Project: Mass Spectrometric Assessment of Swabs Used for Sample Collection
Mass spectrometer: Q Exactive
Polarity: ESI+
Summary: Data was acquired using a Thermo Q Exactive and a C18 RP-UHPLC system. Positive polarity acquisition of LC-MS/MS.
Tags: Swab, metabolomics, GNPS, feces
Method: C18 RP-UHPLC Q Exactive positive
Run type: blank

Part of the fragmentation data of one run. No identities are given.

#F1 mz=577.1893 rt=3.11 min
	577.185: 100
	259.047: 58
	234.087: 46
	261.042: 41
	315.074: 29
	317.068: 28
	316.058: 18
	235.094: 17
	297.062: 13
	299.058: 10
	365.085: 9
	260.047: 9
	286.051: 8
	89.060: 4
	219.064: 3
	269.135: 3
	304.060: 3
	262.045: 3
	243.033: 3
	241.037: 2

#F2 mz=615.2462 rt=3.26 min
	427.142: 100
	283.099: 23
	428.143: 13
	337.109: 11
	265.088: 8
	234.990: 7
	409.130: 7
	325.108: 6
	281.084: 5
	319.100: 4

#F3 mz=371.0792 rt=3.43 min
	283.026: 100
	265.015: 64
	197.012: 48
	239.000: 46
	150.984: 44
	212.984: 36
	105.033: 28
	267.054: 18
	220.990: 18
	215.023: 16
	371.080: 14
	179.001: 9
	194.974: 9
	284.029: 6
	177.000: 6
	182.974: 5
	105.070: 4
	285.064: 4
	195.010: 4

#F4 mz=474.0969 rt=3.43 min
	149.060: 100
	105.034: 12
	283.026: 12
	265.016: 7
	239.000: 6
	150.984: 5
	150.063: 4

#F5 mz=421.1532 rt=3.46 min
	229.075: 100
	247.085: 47
	421.154: 40
	211.064: 6
	197.013: 6
	230.079: 5

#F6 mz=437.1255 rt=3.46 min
	283.026: 100
	265.016: 54
	239.000: 38
	150.984: 36
	212.985: 29
	105.034: 20
	220.990: 15
	437.128: 7
	284.030: 7
	149.060: 7
	194.974: 6
	105.070: 5
	177.000: 5
	266.020: 4

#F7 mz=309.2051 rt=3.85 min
	309.204: 100
	291.196: 30
	125.096: 19
	95.086: 19
	123.081: 17
	81.070: 16
	99.044: 16
	121.101: 15
	137.096: 15
	93.070: 14
	73.029: 14
	109.065: 14
	119.086: 13
	273.182: 13
	89.060: 12
	95.049: 12
	163.112: 12
	107.086: 11
	273.149: 11
	127.112: 11
	99.080: 11
	111.080: 11
	205.122: 10
	167.071: 10
	135.080: 10
	139.075: 10
	105.070: 10
	249.148: 10
	291.158: 10
	71.086: 9
	109.101: 9
	149.096: 9
	153.091: 9
	145.101: 9
	71.050: 9
	79.054: 9

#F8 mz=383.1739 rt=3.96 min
	247.085: 100
	229.075: 52
	203.095: 25
	383.172: 18
	221.106: 7
	265.096: 6
	248.089: 5
	185.085: 4

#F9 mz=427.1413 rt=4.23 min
	311.057: 100
	253.016: 57
	130.979: 42
	235.005: 34
	293.047: 29
	150.984: 23
	148.990: 22
	212.984: 13
	105.033: 12
	182.974: 11
	209.026: 10
	312.060: 7
	191.015: 5
	200.984: 5
	59.050: 5

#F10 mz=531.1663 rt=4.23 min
	163.075: 100
	311.057: 83
	105.034: 55
	253.016: 44
	130.979: 33
	235.005: 26
	293.047: 23
	148.990: 18
	150.984: 16
	316.003: 16
	164.079: 16
	182.974: 10
	212.985: 9
	312.060: 8
	209.026: 6
	106.037: 5
	317.007: 5
	200.985: 4

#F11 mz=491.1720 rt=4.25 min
	311.057: 100
	253.016: 54
	130.979: 37
	235.005: 33
	293.047: 28
	148.990: 20
	150.984: 19
	491.173: 12
	105.033: 11
	182.974: 9
	209.026: 8
	212.985: 8
	163.075: 8
	312.061: 7
	271.062: 6
	205.016: 5
	200.984: 5

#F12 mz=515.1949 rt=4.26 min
	295.085: 100
	197.012: 63
	191.059: 22
	313.095: 21
	215.023: 21
	133.017: 12
	179.002: 9
	299.057: 9
	151.028: 8
	296.089: 8
	399.112: 7
	209.070: 6
	56.965: 5
